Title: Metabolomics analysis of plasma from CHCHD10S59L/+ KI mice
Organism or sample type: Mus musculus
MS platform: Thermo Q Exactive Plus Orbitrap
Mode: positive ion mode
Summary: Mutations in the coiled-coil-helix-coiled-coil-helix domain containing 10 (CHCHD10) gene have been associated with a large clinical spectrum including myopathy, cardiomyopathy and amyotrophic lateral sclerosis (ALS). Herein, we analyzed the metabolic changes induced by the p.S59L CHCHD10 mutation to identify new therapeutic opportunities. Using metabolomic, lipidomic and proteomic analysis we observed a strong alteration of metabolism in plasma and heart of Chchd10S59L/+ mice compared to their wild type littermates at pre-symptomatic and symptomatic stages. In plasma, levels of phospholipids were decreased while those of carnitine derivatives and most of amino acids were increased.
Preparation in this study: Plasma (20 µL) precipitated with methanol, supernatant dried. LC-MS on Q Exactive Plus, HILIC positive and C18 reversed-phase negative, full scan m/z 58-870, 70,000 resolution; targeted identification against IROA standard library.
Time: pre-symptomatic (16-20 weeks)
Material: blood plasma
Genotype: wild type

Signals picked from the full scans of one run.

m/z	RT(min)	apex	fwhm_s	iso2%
449.375	1.33	4.3e6	3	-
200.165	1.34	1.9e7	2	-
316.285	1.35	5.1e6	2	-
256.191	1.35	3.0e6	4	-
138.128	1.35	2.3e6	2	-
439.391	1.35	1.2e7	2	4
186.149	1.35	1.1e7	2	-
147.117	1.35	5.3e6	3	-
165.128	1.35	4.9e6	3	-
268.228	1.35	3.9e6	3	-
199.145	1.35	2.5e6	2	-
169.123	1.35	2.2e6	2	-
198.149	1.36	5.2e7	2	-
210.149	1.36	1.6e7	2	-
135.117	1.36	1.5e7	2	-
228.160	1.36	1.3e7	2	-
202.144	1.36	1.3e7	2	-
182.154	1.36	1.2e7	3	-
181.123	1.36	1.1e7	2	-
216.160	1.36	4.9e6	2	-
181.026	1.36	4.7e6	2	-
163.112	1.36	4.0e6	2	-
153.128	1.36	3.7e6	2	-
212.165	1.36	1.9e7	3	-
195.138	1.36	7.0e6	2	-
171.150	1.36	6.9e6	5	-
437.375	1.36	3.4e6	2	-
152.144	1.36	2.7e6	2	-
196.134	1.36	2.5e6	3	-
170.154	1.36	2.5e6	4	-
207.160	1.37	1.3e7	2	-
425.375	1.37	5.1e6	2	-
137.096	1.37	1.2e7	2	-
172.134	1.38	3.2e8	2	-
109.102	1.38	1.3e8	2	-
155.107	1.38	1.2e8	2	-
173.118	1.38	2.7e7	2	-
67.055	1.38	1.4e7	2	-
119.086	1.38	1.0e7	2	-
226.144	1.38	4.7e6	3	-
127.112	1.38	3.4e6	2	-
83.086	1.38	2.2e6	3	-
184.134	1.38	6.9e6	2	-
81.071	1.38	4.5e6	5	-
154.123	1.38	2.9e6	3	-
93.071	1.38	2.8e6	3	-
111.081	1.38	2.6e6	3	-
91.055	1.38	2.5e6	4	-
107.086	1.39	1.1e7	3	-
118.066	1.39	1.1e7	3	-
117.070	1.39	3.2e6	3	-
717.526	1.39	3.0e6	3	-
442.339	1.39	2.6e6	2	-
695.514	1.39	2.2e6	2	-
170.118	1.39	2.0e8	2	-
297.255	1.39	4.7e7	2	2
188.129	1.39	3.7e7	2	-
142.123	1.39	3.6e7	2	-
353.281	1.39	3.2e7	2	3
124.113	1.39	3.0e7	2	-
530.316	1.39	2.3e7	2	28
381.312	1.39	1.4e7	2	-
153.091	1.39	1.2e7	2	-
125.097	1.39	1.2e7	3	-
152.107	1.39	1.0e7	3	-
135.081	1.39	7.6e6	3	-
280.228	1.39	5.7e6	2	-
283.239	1.39	4.3e6	2	-
516.300	1.39	4.0e6	2	30
285.255	1.39	3.6e6	2	-
367.297	1.39	3.4e6	2	-
775.569	1.39	2.8e6	3	-
500.381	1.39	2.4e6	2	-
615.458	1.39	2.4e6	3	-
158.118	1.39	3.6e7	3	-
95.086	1.39	2.4e7	2	-
339.265	1.39	1.9e7	3	-
141.091	1.39	1.5e7	3	-
327.265	1.39	6.3e6	2	-
365.281	1.39	5.8e6	2	-
251.186	1.39	4.9e6	2	-
351.265	1.39	4.1e6	3	-
369.276	1.39	3.3e6	2	-
263.201	1.39	3.0e6	3	-
746.548	1.39	2.3e6	3	-
355.260	1.40	3.5e6	3	-
367.260	1.40	3.3e6	3	-
308.223	1.41	3.1e7	3	-
290.212	1.41	1.6e7	3	2
262.217	1.41	4.2e6	3	-
325.249	1.41	8.4e8	3	2
273.186	1.41	8.4e6	3	-
272.202	1.41	5.1e6	3	-
363.205	1.41	4.6e6	2	-
255.175	1.41	2.8e6	3	-
347.231	1.42	4.0e7	3	2
291.196	1.42	6.0e6	3	-
341.244	1.42	4.5e7	4	3
313.249	1.43	7.2e6	3	-
295.239	1.43	4.9e6	3	-
81.071	1.43	3.4e6	5	-
363.227	1.43	3.0e6	9	-
144.102	1.43	3.9e6	6	-
322.202	1.43	3.2e6	13	-
339.229	1.44	6.3e7	12	-
118.066	1.44	3.2e6	8	-
311.234	1.44	1.9e8	11	2
333.216	1.44	8.3e6	10	-
182.986	1.44	2.2e6	16	-
294.207	1.45	5.6e6	11	-
276.197	1.45	4.1e6	4	-
259.170	1.45	2.4e6	3	-
356.292	1.45	4.9e6	12	-
186.113	1.47	2.4e6	7	-
125.097	1.50	1.2e7	7	-
143.126	1.50	2.5e6	7	-
81.071	1.50	2.2e6	2	-
160.134	1.51	4.6e7	7	1
327.229	1.51	3.9e7	10	2
143.107	1.51	9.5e6	7	-
309.218	1.51	8.1e6	10	-
361.211	1.51	5.0e6	8	-
349.211	1.51	5.6e6	5	-
370.307	1.53	1.0e7	10	-
116.071	1.53	3.3e6	4	-
97.102	1.53	2.8e6	7	-
114.092	1.56	3.2e6	6	-
205.042	1.56	2.2e6	7	-
222.069	1.57	4.1e6	7	32
220.119	1.59	1.1e7	3	-
386.138	1.59	5.2e6	7	32
254.095	1.61	3.2e6	7	32
372.287	1.61	2.3e6	6	-
297.218	1.62	1.6e7	10	2
325.213	1.62	8.7e6	9	-
214.156	1.62	4.1e6	11	-
242.139	1.62	2.6e6	4	-
146.118	1.62	2.5e6	5	-
338.245	1.64	9.2e6	9	2
357.239	1.65	1.6e7	8	-
478.365	1.65	9.5e6	7	4
224.084	1.65	3.0e6	10	-
363.227	1.65	2.8e6	4	-
170.118	1.66	1.1e7	5	-
153.091	1.67	3.4e6	5	-
135.081	1.67	2.8e6	5	-
329.244	1.67	9.2e6	7	3
313.213	1.67	4.6e6	7	-
358.243	1.67	3.4e6	7	-
184.134	1.67	3.2e6	6	-
295.203	1.67	2.4e6	7	-
201.160	1.68	5.5e6	5	-
146.060	1.68	3.9e6	5	-
386.303	1.68	3.3e6	5	-
335.197	1.68	2.4e6	4	-
287.197	1.68	2.6e6	4	-
323.234	1.68	4.5e7	7	2
454.365	1.68	4.0e6	5	-
251.078	1.69	5.1e6	4	-
306.207	1.69	4.9e6	7	-
137.046	1.69	1.4e7	4	-
245.077	1.70	2.8e6	3	-
464.350	1.70	2.4e6	6	-
123.056	1.71	1.2e8	4	-
113.035	1.71	3.3e7	3	-
250.094	1.71	1.1e7	5	-
436.162	1.72	2.6e6	5	-
130.087	1.73	6.5e6	107	-
355.224	1.74	5.0e6	4	-
159.052	1.75	2.4e6	5	-
139.076	1.77	5.4e6	6	-
153.041	1.77	4.5e6	5	-
156.102	1.79	3.3e7	5	-
97.065	1.79	5.0e6	5	-
116.071	1.80	3.2e6	55	-
186.113	1.80	3.2e6	6	-
90.056	1.86	2.6e6	3	-
115.051	1.87	6.5e6	3	-
133.061	1.87	3.7e6	3	-
338.051	1.87	2.4e6	8	-
153.066	1.87	2.5e6	4	-
122.097	1.88	3.6e6	112	-
759.516	1.89	3.5e6	6	-
326.379	1.91	9.6e6	4	2
195.123	1.91	4.6e6	3	-
220.097	1.91	3.6e6	2	-
121.040	1.91	2.3e6	3	-
240.079	1.92	1.2e7	6	34
173.067	1.92	3.6e6	2	-
226.144	1.92	3.3e6	6	-
286.177	1.92	3.3e6	5	-
61.041	1.93	1.8e8	5	-
62.044	1.93	2.7e6	4	-
259.166	1.97	2.2e6	5	-
247.014	2.03	2.4e6	4	5
155.107	2.03	3.7e6	10	-
172.134	2.04	9.9e6	9	-
153.041	2.04	6.7e6	5	-
545.306	2.07	2.2e6	5	6
197.129	2.07	1.2e7	7	-
